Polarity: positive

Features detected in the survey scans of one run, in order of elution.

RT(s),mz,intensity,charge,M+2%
42,248.149,2.1e4,1,-
43,128.950,1.8e4,-,-
43,218.980,4.7e3,-,-
43,279.092,5.7e3,-,-
43,185.024,4.4e3,-,-
44,123.043,5.8e3,-,-
44,220.026,3.9e3,-,-
44,232.927,3.4e3,-,-
44,167.013,6.5e3,-,-
44,269.160,3.2e3,-,-
44,184.003,4.0e3,-,-
44,112.978,3.7e3,-,-
45,182.986,3.5e3,-,-
45,241.979,3.3e3,-,-
45,255.945,6.1e3,-,-
45,96.961,3.3e3,-,-
45,236.073,1.9e4,-,-
45,126.989,3.5e3,-,-
46,218.977,4.5e3,-,-
46,272.936,3.5e3,-,-
46,144.999,3.5e3,-,-
46,257.975,4.7e3,-,-
47,208.946,3.4e3,-,-
47,203.035,6.0e3,-,-
47,257.979,5.0e3,-,-
48,236.995,4.3e3,-,-
48,232.930,3.5e3,-,-
48,206.048,9.9e3,-,-
48,130.016,3.3e3,-,-
48,273.955,8.5e3,-,-
48,210.018,5.6e3,-,-
49,192.008,6.8e3,-,-
49,118.122,6.0e3,-,-
49,180.541,3.7e3,-,-
49,159.969,9.7e3,-,-
49,218.151,6.9e3,-,-
49,412.979,4.6e3,-,-
49,181.025,4.4e3,-,-
49,126.994,3.2e3,-,-
49,213.511,3.1e3,-,-
49,162.530,1.3e4,-,-
50,261.057,2.1e4,1,-
50,171.536,1.9e4,2,-
50,203.007,1.2e4,-,-
50,313.052,1.1e4,1,21
50,346.019,8.4e3,-,-
50,347.039,6.8e3,1,-
50,196.987,5.8e3,-,-
50,152.057,5.3e3,-,-
50,380.996,5.2e3,-,-
50,269.160,7.3e3,-,-
50,264.051,5.6e3,-,-
50,213.124,4.6e3,-,-
50,412.983,4.6e3,-,-
50,405.054,3.2e3,-,-
50,297.109,3.1e3,-,-
51,317.218,4.2e3,1,-
51,349.989,3.8e3,-,-
51,401.049,1.2e4,-,-
51,167.118,4.8e3,-,-
51,301.076,4.4e3,1,-
51,156.981,1.1e4,-,-
51,464.095,9.4e3,1,-
51,216.017,9.2e3,-,-
51,198.008,7.1e3,-,-
51,251.084,3.3e3,-,-
51,342.060,3.2e3,-,-
51,204.063,1.4e4,-,-
51,464.099,8.8e3,1,-
51,338.054,7.9e3,-,-
51,109.065,3.2e3,-,-
52,118.066,1.1e4,-,-
52,121.065,9.3e3,1,-
52,317.997,8.9e3,-,-
52,250.054,4.9e3,-,-
52,103.054,3.3e3,-,-
52,283.024,1.1e4,-,-
52,349.983,4.3e3,-,-
52,77.039,3.3e3,-,-
52,220.026,6.8e3,-,-
53,232.927,3.2e3,-,-
53,248.149,1.1e4,-,-
53,203.036,4.6e3,-,-
53,326.122,3.5e3,-,-
53,236.995,3.4e3,-,-
53,324.078,3.3e3,-,-
54,189.523,4.2e3,-,-
55,173.029,1.0e4,1,-
55,344.058,7.5e3,-,-
55,203.030,5.6e3,-,-
55,360.024,5.0e3,-,-
55,202.038,5.0e3,-,-
55,247.048,8.2e3,-,-
55,322.077,5.9e3,-,-
55,240.975,5.4e3,-,-
55,330.998,3.8e3,-,-
55,216.053,2.2e4,-,-
55,272.960,8.4e3,-,-
55,233.043,4.3e3,-,-
55,205.997,4.1e3,-,-
55,180.517,4.0e3,-,-
56,205.065,8.2e3,-,-
56,279.096,7.2e3,-,-
57,197.129,1.7e4,-,-
57,273.955,9.5e3,-,-
57,220.023,4.8e3,-,-
57,241.979,3.3e3,-,-
58,236.073,2.1e4,-,-
58,290.945,5.6e3,-,-
58,118.123,5.3e3,-,-
58,232.930,4.2e3,-,-
58,145.002,3.2e3,-,-
58,218.151,7.0e3,-,-
58,255.945,5.8e3,-,-
58,257.975,4.5e3,-,-
58,126.990,3.2e3,-,-
58,176.038,1.0e4,-,-
58,218.977,3.9e3,-,-
59,272.936,3.1e3,-,-
60,292.080,3.8e3,-,-
60,301.143,2.3e4,1,-
60,432.238,1.9e4,1,-
60,347.149,1.9e4,-,-
60,319.154,1.6e4,-,-
60,470.185,1.2e4,-,-
60,399.112,1.1e4,1,-
60,200.077,8.2e3,-,-
60,275.094,7.1e3,-,-
60,268.020,6.0e3,-,-
60,454.212,5.2e3,-,-
60,360.181,5.0e3,-,-
60,323.125,4.1e3,-,-
60,421.092,3.5e3,-,-
60,234.065,1.1e4,-,-
60,364.139,7.8e3,1,-
60,275.090,6.5e3,-,-
60,385.094,5.4e3,-,-
60,488.194,4.0e3,-,-
60,403.103,4.0e3,-,-
60,348.157,3.6e3,-,-
60,341.137,3.6e3,-,-
60,331.169,3.5e3,1,-
61,300.007,8.7e3,-,-
61,232.026,4.5e3,-,-
61,318.017,4.5e3,-,-
61,359.043,3.7e3,-,-
61,229.087,3.5e3,-,-
61,327.054,3.3e3,-,-
61,198.939,1.7e4,-,-
61,77.037,1.7e4,-,-
61,88.021,1.5e4,-,-
61,318.877,1.3e4,-,-
61,220.872,1.2e4,-,-
61,197.173,1.2e4,-,-
61,91.053,1.1e4,-,-
61,350.830,1.1e4,-,-
61,259.990,8.8e3,-,-
61,216.949,4.6e3,-,-
61,496.088,3.6e3,-,-
61,463.197,3.4e3,-,-
63,339.079,5.9e3,1,-
63,129.980,3.5e3,-,-
63,202.177,3.1e3,1,-
64,257.975,5.3e3,-,-
64,165.047,7.8e3,-,-
64,272.933,4.2e3,-,-
64,202.181,3.3e3,-,-
64,158.962,7.4e3,-,-
64,220.023,4.9e3,-,-
65,145.000,3.8e3,-,-
66,189.007,1.3e4,-,-
66,236.995,3.8e3,-,-
66,258.130,3.2e3,-,-
67,218.974,4.5e3,-,-
67,241.979,3.4e3,-,-
67,301.074,3.2e3,-,-
68,220.023,5.4e3,-,-
69,257.975,6.0e3,-,-
69,311.125,5.1e3,1,-
70,279.910,3.5e3,-,-
70,137.970,3.2e3,-,-
70,258.133,3.6e3,-,-
70,199.188,3.5e3,-,-
70,129.979,4.2e3,-,-
71,294.154,7.7e3,1,-
71,175.046,4.0e3,-,-
71,215.093,7.2e3,-,-
71,185.023,5.6e3,-,-
73,272.933,5.2e3,-,-
73,218.974,4.3e3,-,-
73,129.979,4.6e3,-,-
74,274.968,3.1e3,-,-
74,146.976,3.3e3,-,-
74,236.999,4.1e3,-,-
74,195.963,5.3e3,-,-
74,290.086,4.4e3,-,-
75,268.103,1.6e4,-,-
75,272.936,4.9e3,-,-
75,201.072,3.9e3,-,-
75,136.062,7.2e3,-,-
75,112.006,5.0e3,-,-
75,153.065,4.0e3,-,-
75,289.927,3.6e3,-,-
76,156.044,6.0e3,-,-
76,257.975,6.7e3,-,-
76,182.984,3.7e3,-,-
76,185.559,3.6e3,-,-
77,220.026,6.1e3,-,-
77,185.114,5.4e3,-,-
77,126.990,4.4e3,-,-
77,255.010,3.7e3,-,-
79,197.175,7.0e3,-,-
80,255.006,3.7e3,-,-
80,145.004,3.6e3,-,-
80,272.936,5.0e3,-,-
81,130.966,1.6e4,-,-
81,195.966,4.8e3,-,-
81,357.076,3.2e3,-,-
81,220.023,6.1e3,-,-
81,146.976,3.3e3,-,-
82,325.918,3.3e3,-,-
82,236.999,4.0e3,-,-
82,279.910,3.9e3,-,-
82,239.104,3.7e3,-,-
83,218.151,1.2e4,1,-
83,218.974,4.3e3,-,-
83,257.975,6.2e3,-,-
83,241.979,3.7e3,-,-
84,265.653,4.9e3,-,-
85,274.961,3.4e3,-,-
86,274.965,3.3e3,-,-
86,241.976,3.0e3,-,-
87,368.051,6.9e3,-,-
88,308.045,6.9e3,-,-
88,322.054,1.9e4,1,9
88,353.040,1.3e4,1,-
88,574.161,1.0e4,1,6
88,153.058,1.0e4,-,-
88,135.030,9.3e3,-,-
88,119.035,3.9e3,-,-
88,220.999,9.9e3,-,-
88,229.155,4.6e3,-,-
89,159.027,1.1e4,-,-
89,309.043,5.0e3,-,-
89,216.086,3.2e3,-,-
89,193.003,3.2e3,-,-
89,371.049,4.8e3,1,-
89,269.086,3.1e3,-,-
90,236.999,3.8e3,-,-
91,307.907,3.7e3,-,-
91,130.016,3.5e3,-,-
91,285.101,2.0e4,-,-
91,198.940,1.9e4,-,-
91,77.038,1.9e4,-,-
91,375.194,1.8e4,-,-
91,273.954,1.4e4,-,-
91,188.918,1.4e4,-,-
91,88.021,1.2e4,-,-
91,100.111,1.2e4,-,-
91,350.834,1.1e4,-,-
91,231.907,1.1e4,-,-
91,197.172,7.9e3,-,-
91,368.845,6.7e3,-,-
91,101.950,5.2e3,-,-
91,216.952,4.4e3,-,-
91,275.982,3.4e3,-,-
91,132.902,3.3e3,-,-
92,176.555,4.4e3,-,-
92,272.933,4.8e3,-,-
93,129.979,4.2e3,-,-
94,185.114,5.3e3,-,-
94,195.960,5.2e3,-,-
95,111.010,5.3e3,-,-
95,130.016,3.4e3,-,-
95,218.977,4.1e3,-,-
96,236.995,3.8e3,-,-
96,272.933,4.7e3,-,-
97,274.965,3.3e3,-,-
97,307.905,3.7e3,-,-
98,145.000,3.9e3,-,-
98,255.006,3.4e3,-,-
98,272.936,5.1e3,-,-
98,129.979,4.0e3,-,-
99,199.186,3.2e3,-,-
99,220.026,6.4e3,-,-
99,236.999,4.2e3,-,-
100,173.078,1.6e4,-,-
101,218.151,1.2e4,-,-
101,236.995,3.8e3,-,-
102,306.058,3.2e3,-,-
102,290.084,4.4e3,-,-
102,199.190,3.1e3,-,-
103,218.974,4.5e3,-,-
103,220.166,3.6e3,-,-
103,241.979,3.3e3,-,-
104,203.034,9.5e3,-,-
104,187.056,6.1e3,-,-
104,325.917,3.0e3,-,-
104,118.122,1.0e4,-,-
104,220.023,7.5e3,-,-
104,162.006,4.6e3,-,-
105,290.945,8.9e3,-,-
105,272.933,5.1e3,-,-
105,174.050,3.1e3,-,-
106,160.987,1.6e4,-,-
106,257.975,7.5e3,-,-
106,291.050,8.5e3,-,-
106,79.018,8.3e3,-,-
106,274.965,3.9e3,-,-
106,188.066,2.3e4,1,-
106,137.045,1.4e4,-,-
106,134.117,1.3e4,-,-
106,275.073,1.2e4,-,-
106,293.073,3.9e3,-,-
107,307.905,3.1e3,-,-
108,328.148,5.3e3,1,-
108,272.933,5.2e3,-,-
109,126.990,4.3e3,-,-
109,294.044,8.2e3,2,-
109,112.050,7.5e3,-,-
109,297.108,5.0e3,-,-
109,218.974,4.8e3,-,-
109,145.000,3.8e3,-,-
109,417.207,6.8e3,2,-
109,549.133,4.4e3,1,-
109,216.086,3.1e3,-,-
110,417.201,7.4e3,2,-
110,246.206,2.1e4,-,-
110,192.065,1.3e4,1,-
110,146.059,6.9e3,-,-
110,174.054,4.5e3,-,-
110,209.091,6.4e3,1,-
111,321.104,3.8e3,2,-
111,112.006,3.5e3,-,-
111,603.258,3.1e3,-,-
111,351.166,1.2e4,2,-
111,167.013,1.0e4,-,-
111,257.979,6.3e3,-,-
111,202.013,4.5e3,-,-
111,236.995,3.9e3,-,-
111,370.137,3.8e3,-,-
111,244.213,3.2e3,-,-
112,247.167,5.0e3,-,-
112,124.086,4.2e3,-,-
112,320.655,3.4e3,-,-
113,574.128,4.9e3,-,-
113,413.202,3.9e3,1,-
113,306.541,4.7e3,-,-
113,153.040,4.5e3,-,-
113,315.184,3.3e3,2,-
113,617.175,3.1e3,2,-
114,284.157,4.2e3,-,-
114,267.133,3.3e3,-,-
114,119.071,2.0e4,-,-
114,131.049,1.8e4,-,-
114,204.033,1.3e4,-,-
114,572.134,1.2e4,-,-
114,333.990,1.1e4,1,-
114,302.000,1.1e4,-,-
114,188.066,9.5e3,-,-
114,234.059,9.3e3,-,-
114,263.068,8.1e3,-,-
114,391.091,6.7e3,-,-
114,245.058,5.9e3,-,-
114,534.190,5.0e3,1,-
114,272.021,4.3e3,-,-
114,107.049,3.9e3,-,-
114,222.040,3.3e3,-,-
114,93.069,1.5e4,1,-
114,267.029,1.5e4,1,-
114,246.206,1.4e4,-,-
114,77.038,1.4e4,1,-
114,117.057,6.9e3,-,-
114,453.067,6.8e3,-,-
114,245.061,5.7e3,-,-
114,592.118,4.0e3,-,-
114,352.000,3.7e3,-,-
115,210.050,4.3e3,-,-
115,439.597,1.9e4,-,-
115,294.536,1.3e4,-,-
115,458.570,1.3e4,1,-
115,447.594,1.3e4,-,-
115,466.565,8.5e3,2,-
115,281.113,7.3e3,-,-
115,310.175,6.5e3,-,-
115,588.064,6.0e3,-,-
115,382.195,4.3e3,-,-
115,580.606,3.5e3,-,-
115,450.587,3.2e3,-,-
115,318.701,3.2e3,-,-
115,279.096,9.2e3,-,-
115,592.611,3.8e3,2,-
115,307.063,3.5e3,-,-
116,314.046,1.9e4,2,-
116,476.036,1.7e4,1,-
116,315.053,1.2e4,-,-
116,447.056,9.4e3,-,-
116,438.092,8.8e3,-,-
116,295.075,5.1e3,2,-
116,323.049,4.9e3,2,-
